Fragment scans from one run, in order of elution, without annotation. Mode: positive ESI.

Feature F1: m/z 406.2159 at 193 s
406.2169: 1000, 144.0822: 242, 201.0436: 105, 188.0995: 99, 403.6942: 94, 206.0888: 91, 151.9741: 88, 90.0613: 85, 211.1439: 85, 371.0992: 83, 356.9716: 74, 275.1312: 72, 386.0258: 72, 404.2133: 72

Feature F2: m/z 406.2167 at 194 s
406.2222: 1000, 403.7174: 131, 254.1364: 119, 199.9695: 113, 210.1246: 113, 188.1009: 110, 135.0913: 104, 293.1161: 102, 251.0547: 96, 89.0576: 93, 232.1303: 90, 275.1544: 87, 150.1352: 81, 213.0739: 81

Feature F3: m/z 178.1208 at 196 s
178.1213: 1000, 141.9533: 103, 156.1405: 100, 91.0545: 72, 119.0473: 69, 101.9480: 64, 169.9537: 58

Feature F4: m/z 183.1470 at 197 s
156.1375: 1000, 183.1492: 601, 159.9686: 130, 141.9597: 93, 113.9629: 83, 97.9681: 58, 157.1418: 58, 142.9633: 35, 160.0378: 23, 85.0598: 22

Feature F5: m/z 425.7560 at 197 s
89.0576: 1000, 425.7531: 490, 177.1087: 461, 270.0848: 441, 144.0800: 392, 166.0901: 353, 306.1668: 333, 188.1038: 323, 276.1546: 323, 284.1236: 323, 254.1509: 314, 405.4092: 314, 417.7453: 314, 336.0910: 294

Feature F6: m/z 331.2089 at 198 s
331.2105: 1000, 289.0452: 125, 235.9596: 109, 240.9722: 103, 210.9586: 100, 200.8611: 91, 309.0800: 91, 252.8461: 88, 293.9144: 88, 194.9815: 85, 269.1717: 82, 239.9573: 73, 281.0642: 73, 98.9788: 70

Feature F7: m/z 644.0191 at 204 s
641.0027: 1000, 602.0192: 677, 641.5126: 630, 519.8795: 339, 589.4058: 260, 212.9426: 252, 337.1663: 252, 582.0262: 252, 509.1671: 244, 237.0612: 236, 462.5650: 213, 254.8593: 205, 539.9985: 205, 217.0532: 197

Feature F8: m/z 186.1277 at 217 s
163.1129: 1000, 127.0947: 200, 143.9604: 185, 145.0997: 185, 186.1296: 125, 163.9340: 102, 181.1322: 102, 83.0820: 90, 117.9728: 78, 99.0577: 72, 161.0095: 72, 177.0169: 60, 97.0461: 57, 132.9688: 57

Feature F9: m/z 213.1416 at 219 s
213.1416: 1000, 131.9322: 220, 85.0645: 108, 197.1120: 58, 145.0392: 56, 149.9417: 56, 195.9121: 54, 196.1149: 54, 129.0522: 49, 194.9443: 49, 119.0898: 47, 143.9954: 47, 141.0013: 45, 111.0378: 40

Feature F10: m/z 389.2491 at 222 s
389.2525: 1000, 360.0022: 102, 171.0128: 67, 335.0002: 63, 172.9992: 56, 335.4031: 56, 387.2332: 55, 283.0286: 53, 154.9723: 51, 165.9732: 51, 153.0618: 46, 245.0924: 44, 368.6554: 44, 269.9457: 40

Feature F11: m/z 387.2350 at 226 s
387.2361: 1000, 194.0595: 173, 95.0886: 158, 295.9662: 149, 134.9431: 144, 380.9931: 139, 203.1111: 134, 268.9136: 134, 382.9893: 134, 337.0759: 124, 99.9866: 109, 312.9939: 109, 347.0853: 104, 371.1589: 104

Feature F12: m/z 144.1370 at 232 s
144.1382: 1000, 121.9649: 300, 131.9619: 212, 141.0560: 74, 83.0202: 60, 101.9508: 57, 127.0888: 41, 102.0913: 35

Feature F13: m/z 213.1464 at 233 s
213.1444: 1000, 149.9384: 162, 195.1324: 115, 170.9969: 112, 193.9225: 87, 125.9858: 84, 153.1635: 78, 123.0388: 75, 89.0588: 73, 186.9256: 73, 133.9249: 67, 137.9688: 67, 173.9045: 59, 139.0027: 56

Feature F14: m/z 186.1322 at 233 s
163.1154: 1000, 145.1019: 309, 186.1307: 231, 127.0897: 228, 84.9582: 124, 181.1266: 118, 163.9310: 101, 170.1463: 98, 181.9519: 98, 137.0285: 84, 144.9888: 81, 143.0883: 72, 85.0458: 64, 121.0671: 64

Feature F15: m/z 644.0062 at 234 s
644.0120: 1000, 640.9957: 122, 469.2425: 112, 608.9509: 94, 641.7250: 91, 246.1194: 81, 194.8912: 75, 132.9695: 73, 156.9839: 73, 359.0702: 73, 508.4886: 73, 598.8887: 73, 599.1768: 73, 640.9373: 73

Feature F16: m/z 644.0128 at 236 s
644.0124: 1000, 641.0096: 219, 583.8797: 133, 309.9578: 113, 586.4745: 113, 279.0968: 110, 345.1865: 110, 275.1725: 106, 535.8660: 106, 177.1131: 103, 555.9813: 100, 598.7531: 100, 584.5532: 96, 390.1600: 93

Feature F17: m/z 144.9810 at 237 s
121.9655: 1000, 131.9610: 437, 127.0958: 124, 122.0191: 118, 79.0173: 86, 123.9669: 83, 104.0088: 68, 117.0765: 65

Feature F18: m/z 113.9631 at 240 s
113.9626: 1000, 90.9463: 418, 100.9427: 302, 108.9592: 96, 101.9396: 46

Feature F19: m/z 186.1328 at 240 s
163.1153: 1000, 145.1036: 598, 164.1170: 410, 186.1296: 350, 127.0942: 246, 181.1253: 175, 169.1668: 109, 168.1085: 76, 143.9553: 74, 145.9203: 74, 122.0705: 71, 135.9483: 66, 142.0754: 63, 84.9552: 60

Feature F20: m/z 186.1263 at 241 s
163.1160: 1000, 127.0938: 270, 145.1021: 266, 181.1251: 256, 143.9539: 94, 144.9967: 79, 186.1295: 77, 164.1174: 67, 117.0658: 60, 114.9533: 56, 146.1016: 56, 161.9646: 54, 166.1192: 50, 137.9469: 48

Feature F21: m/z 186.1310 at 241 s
163.1149: 1000, 181.1281: 169, 103.0574: 167, 174.9762: 87, 119.9752: 85, 127.0817: 76, 167.1431: 76, 124.9901: 74, 79.0216: 71, 129.9729: 71, 168.1003: 68, 153.9798: 63, 80.0225: 57, 101.0640: 57

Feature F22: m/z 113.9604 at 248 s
113.9620: 1000, 90.9478: 323, 100.9428: 93, 108.9553: 46, 92.9293: 33

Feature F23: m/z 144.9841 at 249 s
121.9655: 1000, 131.9607: 546, 144.9850: 192, 122.0157: 182, 98.9849: 61

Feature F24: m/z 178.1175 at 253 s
119.0479: 1000, 154.9487: 408, 136.9367: 357, 123.1136: 316, 175.2096: 265, 165.9936: 235, 122.9438: 214, 140.9936: 204

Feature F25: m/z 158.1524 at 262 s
158.1544: 1000, 102.0913: 149, 76.9290: 121, 128.1051: 79, 84.0885: 74, 129.9980: 67, 128.9513: 57, 94.9441: 49

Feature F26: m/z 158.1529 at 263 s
158.1511: 1000, 102.0910: 96, 94.0696: 94, 90.9754: 79, 74.9295: 58, 143.0334: 58, 148.9563: 50

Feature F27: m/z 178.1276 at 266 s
119.0465: 1000, 95.0862: 667, 140.9836: 549, 151.1454: 510, 131.0032: 490, 153.9346: 392, 118.9197: 353, 150.9478: 314

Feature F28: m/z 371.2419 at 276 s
371.2406: 1000, 369.1938: 200, 329.0159: 170, 350.0247: 162, 297.7237: 151, 211.9664: 128, 247.9311: 125, 245.2266: 121, 281.1321: 121, 351.8292: 121, 280.9832: 117, 175.0039: 113, 250.0289: 113, 348.7341: 109

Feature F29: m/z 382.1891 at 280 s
382.1869: 1000, 351.2439: 657, 321.1638: 641, 342.0309: 612, 340.9990: 597, 86.0965: 507, 241.1171: 492, 360.0144: 477, 302.1446: 463, 87.0429: 448, 274.9683: 448, 360.9799: 448, 362.2877: 433, 299.9469: 418

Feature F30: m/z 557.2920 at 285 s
557.2929: 1000, 117.0884: 235, 541.3878: 125, 142.0132: 103, 144.0986: 103, 366.1343: 103, 439.1874: 103, 446.7934: 90, 483.8547: 90, 175.1309: 84, 333.2290: 84, 222.9985: 80, 260.0017: 80, 270.8734: 80

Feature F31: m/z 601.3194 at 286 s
601.3198: 1000, 599.2733: 157, 563.7961: 86, 390.2388: 81, 538.9862: 81, 578.9625: 81, 536.0087: 79, 391.1441: 71, 432.9880: 71, 243.2991: 69, 407.1189: 69, 526.6871: 69, 296.9448: 66, 413.2168: 66

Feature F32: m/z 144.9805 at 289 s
121.9649: 1000, 131.9622: 264, 144.9812: 152, 128.0687: 33

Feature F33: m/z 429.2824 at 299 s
429.2859: 1000, 355.1233: 139, 312.3583: 102, 133.0613: 97, 281.1214: 91, 331.8221: 91, 358.8026: 91, 192.0314: 85, 84.0793: 74, 143.0058: 74, 367.0888: 74, 123.0021: 68, 243.1164: 68, 119.0804: 65

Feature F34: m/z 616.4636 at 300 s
616.4694: 1000, 540.0069: 727, 117.0903: 685, 185.9487: 673, 248.9153: 612, 393.9690: 552, 558.0248: 545, 413.9766: 521, 243.9406: 491, 245.9348: 491, 227.9236: 479, 287.9518: 473, 225.9294: 448, 269.9372: 448

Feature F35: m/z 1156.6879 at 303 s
1156.6814: 1000, 669.4201: 311, 858.4867: 251, 538.3287: 231, 945.5295: 201, 601.3543: 195, 243.1360: 174, 488.2658: 144, 343.1333: 138, 1025.5829: 129, 327.1563: 123, 425.2647: 120, 171.0813: 117, 256.1283: 114

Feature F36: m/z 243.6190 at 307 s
184.1705: 1000, 85.0995: 439, 171.0550: 439, 224.0879: 333, 74.9320: 289, 111.0440: 202, 155.1789: 202, 165.0013: 193, 85.9444: 158

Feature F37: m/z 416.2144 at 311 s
119.0839: 1000, 120.0870: 153, 135.0795: 150, 147.0641: 50, 416.2150: 27

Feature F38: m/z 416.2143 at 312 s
119.0846: 1000, 135.0794: 213, 120.0887: 103, 136.0836: 52, 373.1316: 23, 358.1504: 22, 281.1383: 21

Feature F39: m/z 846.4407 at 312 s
437.1943: 1000, 415.2125: 405, 119.0841: 350, 416.2180: 219, 438.1931: 185, 432.2386: 74, 135.0744: 66, 604.0515: 52, 360.1474: 50, 425.2239: 45, 175.1106: 42, 812.2241: 42, 235.0462: 40, 818.2465: 40

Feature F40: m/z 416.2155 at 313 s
119.0847: 1000, 120.0881: 153, 135.0790: 126, 133.0649: 69, 391.1473: 56, 129.0552: 47, 136.0808: 36, 107.0832: 30, 258.9949: 27, 117.0733: 24, 108.0793: 23, 240.9661: 23, 357.0372: 23, 229.9892: 21

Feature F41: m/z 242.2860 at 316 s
242.2836: 1000, 202.2137: 110, 209.1273: 70, 125.9637: 65, 184.1638: 65, 85.1009: 61, 202.1814: 56, 224.9645: 54, 130.1264: 45, 158.9818: 45

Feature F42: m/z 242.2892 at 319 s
99.1179: 1000, 202.2156: 646, 98.9774: 584, 85.0994: 563, 135.1046: 542, 166.9586: 542, 131.0477: 458, 167.0558: 458, 219.1959: 417

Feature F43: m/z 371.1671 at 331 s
329.0092: 1000, 296.0854: 921, 81.0693: 869, 199.1484: 842, 325.1501: 842, 191.1865: 816, 346.2088: 764, 229.9205: 737, 115.0740: 658, 286.1572: 658, 356.3131: 605, 369.2157: 605, 369.2516: 579, 177.0310: 553

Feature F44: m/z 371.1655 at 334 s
371.1644: 1000, 173.0058: 98, 95.0837: 95, 246.9130: 83, 130.8856: 76, 187.1469: 70, 329.9926: 70, 91.0490: 67, 369.2371: 67, 185.1341: 63, 183.1851: 54

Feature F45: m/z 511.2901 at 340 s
511.2895: 1000, 509.3000: 144, 122.1130: 99, 89.0599: 94, 316.1586: 86, 129.0691: 83, 301.1778: 80, 386.1544: 80, 142.0219: 77, 175.1481: 75, 241.9885: 75, 339.2882: 75, 188.1468: 72, 115.9567: 69

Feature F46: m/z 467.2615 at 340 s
467.2643: 1000, 385.1722: 134, 465.2893: 128, 218.0616: 125, 177.9636: 111, 203.0098: 111, 272.1507: 102, 318.1106: 92, 230.9374: 89, 320.2368: 85, 372.1808: 82, 328.1183: 79, 363.1888: 79, 383.3938: 79

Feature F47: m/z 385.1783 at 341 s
385.1801: 1000, 227.2048: 96, 174.9719: 94, 155.0707: 85, 342.2170: 85, 369.2586: 74, 360.2125: 66, 170.0632: 63, 344.8222: 63, 85.0996: 61, 119.0009: 61, 369.2281: 55, 383.3392: 50, 345.1753: 47

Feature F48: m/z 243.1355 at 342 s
243.1379: 1000, 85.0991: 214

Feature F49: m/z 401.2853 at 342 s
401.2869: 1000, 399.2754: 168, 133.9722: 97, 357.9937: 86, 163.0107: 81, 357.0036: 79, 208.1300: 76, 336.9932: 76, 192.9832: 71, 139.1163: 66, 230.0390: 66, 367.0009: 66, 109.1017: 64, 363.2230: 64

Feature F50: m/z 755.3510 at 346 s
755.3502: 1000, 753.3770: 318, 693.3092: 106, 573.2506: 93, 612.3849: 93, 519.9750: 88, 713.3502: 82, 715.9654: 82, 218.9928: 72, 689.6248: 72, 173.1282: 69, 392.2384: 69, 147.1133: 66, 634.3298: 66

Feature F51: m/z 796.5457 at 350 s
796.5486: 1000, 218.7670: 44, 85.1015: 35, 794.6384: 35, 576.5427: 34, 141.0891: 33, 290.0253: 33, 385.1796: 32, 182.1018: 31, 230.1038: 31, 151.0746: 30, 716.5204: 30, 705.3965: 29, 600.8707: 27

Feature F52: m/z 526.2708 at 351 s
526.2652: 1000, 405.2227: 789, 465.2351: 572, 464.2872: 317, 113.0983: 269, 95.0839: 255, 345.1956: 255, 523.2856: 245, 524.2806: 207, 173.1352: 173, 442.1941: 173, 463.2566: 173, 269.2089: 159, 347.8705: 154

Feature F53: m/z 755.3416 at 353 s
755.3436: 1000, 753.5007: 707, 635.2972: 341, 253.1977: 260, 695.3063: 245, 133.1025: 214, 696.3248: 214, 93.0673: 166, 753.3640: 163, 636.3179: 112, 386.2265: 106, 198.1450: 100, 133.9694: 97, 695.3692: 91

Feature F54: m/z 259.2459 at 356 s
230.2466: 1000, 259.2444: 475, 240.2298: 337, 212.2365: 102, 241.2343: 89, 130.9671: 57, 232.2431: 51, 182.0643: 42, 142.0543: 38, 90.0539: 33, 231.2462: 29

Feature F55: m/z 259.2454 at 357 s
230.2474: 1000, 240.2315: 499, 259.2444: 305, 241.2394: 259, 231.2535: 150, 212.2388: 136, 149.0982: 56, 186.2188: 51, 108.9118: 48, 213.2291: 44, 230.1029: 44, 188.0738: 43, 207.9924: 43, 222.9063: 43

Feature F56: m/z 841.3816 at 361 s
841.3882: 1000, 839.4011: 218, 601.3017: 162, 781.3682: 133, 385.1823: 94, 129.0664: 92, 839.4717: 90, 500.0282: 83, 760.4565: 81, 721.3489: 76, 184.0486: 70, 839.5553: 65, 119.0791: 63, 276.2022: 61

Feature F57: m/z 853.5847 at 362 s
853.5929: 1000, 141.0648: 86, 850.6371: 79, 487.3315: 70, 756.3234: 66, 649.4059: 64, 117.0928: 62, 635.2678: 62, 133.0838: 57, 195.0203: 57, 339.3520: 57, 133.0640: 55, 177.1101: 55, 258.9858: 53

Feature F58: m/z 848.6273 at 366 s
848.6331: 1000, 845.5403: 544, 411.2569: 456, 117.0913: 443, 367.2655: 405, 385.1501: 405, 175.1331: 392, 419.1333: 392, 313.7573: 380, 228.1837: 367, 185.1295: 354, 145.0080: 329, 523.4026: 329, 115.0765: 316

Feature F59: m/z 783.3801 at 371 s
783.3743: 1000, 781.3852: 236, 780.5182: 137, 723.2254: 108, 780.4525: 97, 779.4422: 93, 780.9990: 93, 421.3064: 91, 663.3478: 91, 738.9916: 82, 536.9900: 78, 648.9520: 78, 724.3619: 78, 551.2839: 76

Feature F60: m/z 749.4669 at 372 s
746.9745: 1000, 747.4706: 643, 177.1131: 357, 89.0573: 243, 407.2174: 159, 265.1682: 149, 746.8981: 146, 279.1644: 127, 121.0628: 122, 739.4572: 119, 335.2615: 114, 188.1033: 108, 191.1050: 105, 175.1014: 100

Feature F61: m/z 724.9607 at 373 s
724.9591: 1000, 722.4744: 292, 133.0877: 264, 716.4602: 170, 722.9860: 161, 102.0671: 136, 146.0932: 101, 145.0956: 96, 177.1175: 96, 236.0366: 90, 317.6919: 87, 363.1738: 83, 418.7991: 83, 572.7263: 76

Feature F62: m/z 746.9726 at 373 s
746.9692: 1000, 744.9958: 428, 133.0857: 412, 744.4918: 294, 89.0593: 281, 247.2068: 278, 738.4747: 191, 740.4755: 187, 227.1970: 159, 407.1971: 141, 713.9879: 128, 121.0670: 119, 291.2324: 119, 149.0979: 116

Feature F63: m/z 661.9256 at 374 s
658.9177: 1000, 133.0836: 626, 177.1147: 424, 659.4133: 288, 155.0976: 278, 89.0576: 248, 232.1272: 235, 80.0551: 209, 165.0935: 195, 227.1986: 195, 659.8632: 195, 660.4184: 192, 124.0791: 189, 200.1303: 172

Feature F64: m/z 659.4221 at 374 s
133.0853: 1000, 650.4053: 749, 659.4163: 686, 87.0438: 646, 221.1378: 646, 89.0574: 577, 177.1131: 509, 407.1906: 326, 127.1458: 292, 289.1643: 292, 243.1487: 286, 495.2589: 263, 227.1971: 257, 179.1260: 251

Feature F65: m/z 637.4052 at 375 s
133.0838: 1000, 637.4091: 833, 635.4339: 629, 628.3871: 566, 634.9357: 398, 495.2746: 393, 99.0811: 388, 89.0563: 361, 177.1100: 351, 579.3126: 346, 221.1410: 288, 121.0622: 283, 277.0981: 283, 625.9151: 283

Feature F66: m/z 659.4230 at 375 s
659.4257: 1000, 177.1137: 551, 89.0592: 547, 650.4061: 297, 451.2324: 272, 227.2006: 261, 127.1507: 243, 656.4481: 214, 377.2352: 181, 242.2906: 170, 133.0808: 167, 262.1310: 167, 247.2116: 163, 656.4964: 163

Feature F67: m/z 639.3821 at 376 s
639.3846: 1000, 637.4090: 222, 637.3555: 165, 636.9147: 161, 187.1437: 102, 221.1404: 97, 579.3130: 83, 121.0659: 82, 85.0999: 79, 131.0689: 78, 155.0990: 77, 629.3970: 75, 117.0902: 74, 89.0584: 71

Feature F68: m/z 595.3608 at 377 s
595.3573: 1000, 593.3776: 236, 121.0631: 182, 592.8732: 166, 89.0574: 117, 177.1107: 107, 584.8641: 104, 592.3533: 87, 247.2008: 83, 227.1979: 80, 451.2188: 77, 188.1026: 66, 319.2217: 65, 521.2895: 63

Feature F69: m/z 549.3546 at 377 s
133.0865: 1000, 549.3605: 844, 89.0583: 726, 221.1361: 667, 433.2585: 638, 188.1026: 598, 247.2072: 539, 397.2401: 510, 547.3875: 510, 177.1105: 500, 407.2057: 500, 477.7763: 500, 544.0124: 500, 165.1640: 451

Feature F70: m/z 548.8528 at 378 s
133.0829: 1000, 177.1112: 629, 548.8593: 470, 540.8477: 352, 541.3487: 307, 291.2314: 277, 221.1358: 267, 333.2121: 262, 155.1015: 252, 371.2473: 243, 85.0995: 233, 489.2739: 233, 495.2632: 233, 538.3821: 228

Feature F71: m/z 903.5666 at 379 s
903.5702: 1000, 899.6036: 125, 117.0897: 108, 643.4677: 101, 900.6379: 94, 625.1602: 82, 900.1763: 79, 342.2332: 77, 371.0642: 77, 212.0403: 74, 133.0904: 65, 567.3006: 65, 86.0587: 62, 248.2046: 62

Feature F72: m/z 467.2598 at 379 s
467.2560: 1000, 407.2419: 561, 347.2266: 109, 206.1980: 107, 81.0671: 105, 135.1146: 101, 123.1139: 97, 465.2838: 95, 214.0750: 85, 346.2514: 83, 408.2570: 81, 348.2323: 79, 247.0269: 77, 345.2379: 77

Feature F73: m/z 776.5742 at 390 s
776.5776: 1000, 133.0842: 333, 759.5427: 214, 760.5564: 135, 521.4357: 105, 291.0593: 99, 170.1982: 96, 760.4263: 96, 161.1207: 94, 429.2763: 91, 325.2691: 88, 129.0678: 82, 344.2621: 82, 99.1124: 79

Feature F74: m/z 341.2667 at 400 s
341.2653: 1000, 287.2737: 99, 137.1287: 89, 135.1190: 87, 323.3035: 80, 86.0822: 72, 81.0728: 65, 175.1445: 51, 79.0544: 47, 109.1009: 47, 334.2931: 45, 133.0973: 44, 97.1008: 41, 95.0868: 40

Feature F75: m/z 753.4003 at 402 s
753.4092: 1000, 751.4196: 411, 751.5070: 267, 513.3103: 216, 750.4941: 122, 693.3849: 113, 242.2778: 93, 511.3429: 89, 451.3236: 84, 633.3581: 84, 445.0992: 80, 449.2964: 73, 561.3740: 71, 379.2113: 69

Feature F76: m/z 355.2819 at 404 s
355.2812: 1000, 331.3093: 313, 275.2135: 78, 290.8870: 76, 147.0858: 74, 154.1134: 72, 259.2432: 63, 75.0225: 56, 295.2260: 56, 313.2944: 54, 332.9157: 54, 121.0682: 51, 129.0535: 49, 167.1029: 49

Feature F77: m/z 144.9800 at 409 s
121.9647: 1000, 144.9811: 281, 131.9603: 264, 123.9637: 38, 122.9681: 32

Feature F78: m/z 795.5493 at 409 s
795.5443: 1000, 791.5919: 83, 793.4876: 49, 792.6033: 45, 177.1114: 24, 242.2831: 20, 696.6180: 20, 793.4400: 19, 117.0677: 19, 91.0785: 17, 179.0952: 17, 87.0446: 16, 572.3806: 16, 738.4151: 15

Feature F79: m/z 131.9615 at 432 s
121.9645: 1000, 131.9621: 281, 86.0989: 46

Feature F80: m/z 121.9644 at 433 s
121.9644: 1000, 113.9654: 144

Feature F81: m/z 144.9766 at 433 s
121.9652: 1000, 131.9611: 281, 122.9693: 26, 123.9652: 23

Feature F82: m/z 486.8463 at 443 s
485.2981: 1000, 85.0992: 886, 373.2134: 872, 89.0581: 786, 478.8319: 657, 485.3399: 657, 486.8416: 557, 199.1282: 514, 277.1681: 514, 407.3541: 514, 309.6961: 500, 353.1928: 457, 363.7194: 457, 476.3681: 457

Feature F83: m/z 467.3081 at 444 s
467.3047: 1000, 239.1473: 166, 177.1137: 155, 133.0797: 137, 205.0936: 137, 127.1431: 100, 465.3157: 100, 98.9821: 84, 456.3180: 84, 175.1319: 82, 291.2276: 79, 365.8216: 76, 85.0999: 74, 188.0653: 74

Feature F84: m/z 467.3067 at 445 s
467.3101: 1000, 195.1178: 145, 239.1471: 136, 210.1146: 134, 122.0635: 106, 175.1352: 106, 456.2941: 95, 329.6873: 92, 357.0745: 92, 421.3530: 89, 153.0797: 81, 89.0561: 75, 197.0771: 72, 223.1124: 72

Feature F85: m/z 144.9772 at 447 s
121.9650: 1000, 131.9603: 310, 123.9659: 32

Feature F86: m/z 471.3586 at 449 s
471.3625: 1000, 469.3094: 981, 189.0680: 333, 263.2331: 294, 141.9529: 275, 239.1784: 265, 236.0028: 255, 311.1954: 255, 408.7022: 255, 146.0578: 245, 385.2322: 245, 439.3737: 235, 395.2537: 226, 368.3864: 216

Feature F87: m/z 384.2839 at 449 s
267.0142: 1000, 103.0732: 857, 339.3544: 809, 338.3362: 762, 132.0998: 571, 117.0880: 547, 295.3172: 547, 369.8641: 547, 199.9803: 500, 221.1811: 452, 309.2310: 428, 146.0483: 405

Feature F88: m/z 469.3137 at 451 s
469.3168: 1000, 466.5312: 153, 427.2103: 60, 467.3148: 52, 267.1452: 41, 467.1572: 40, 127.9187: 36, 168.0871: 35, 239.1442: 35, 362.9501: 35, 271.0101: 33, 329.1531: 33, 449.3849: 29, 271.1513: 28

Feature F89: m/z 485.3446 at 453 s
485.3419: 1000, 102.0593: 153, 282.1261: 81, 145.0844: 78, 202.1074: 65, 276.1064: 65, 385.0840: 65, 405.9586: 62, 400.2367: 59, 400.7998: 59, 480.8573: 53

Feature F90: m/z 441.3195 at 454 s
441.3131: 1000, 438.1878: 120, 417.2468: 113, 342.2658: 106, 145.0851: 90, 81.0689: 83, 327.0661: 83, 416.9403: 83, 381.2802: 80, 395.1648: 80, 298.1244: 76, 439.2142: 76, 438.5019: 73, 438.4536: 70

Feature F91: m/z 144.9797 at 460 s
121.9653: 1000, 131.9606: 307, 144.9811: 267, 122.9685: 25

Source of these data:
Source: Homo sapiens
Instrument: maXis impact HD
Material: stool (fecal swab)
Method: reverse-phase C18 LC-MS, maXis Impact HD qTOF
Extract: 90% ethanol-water
Study: American Gut Phase 1 - Metabolomics
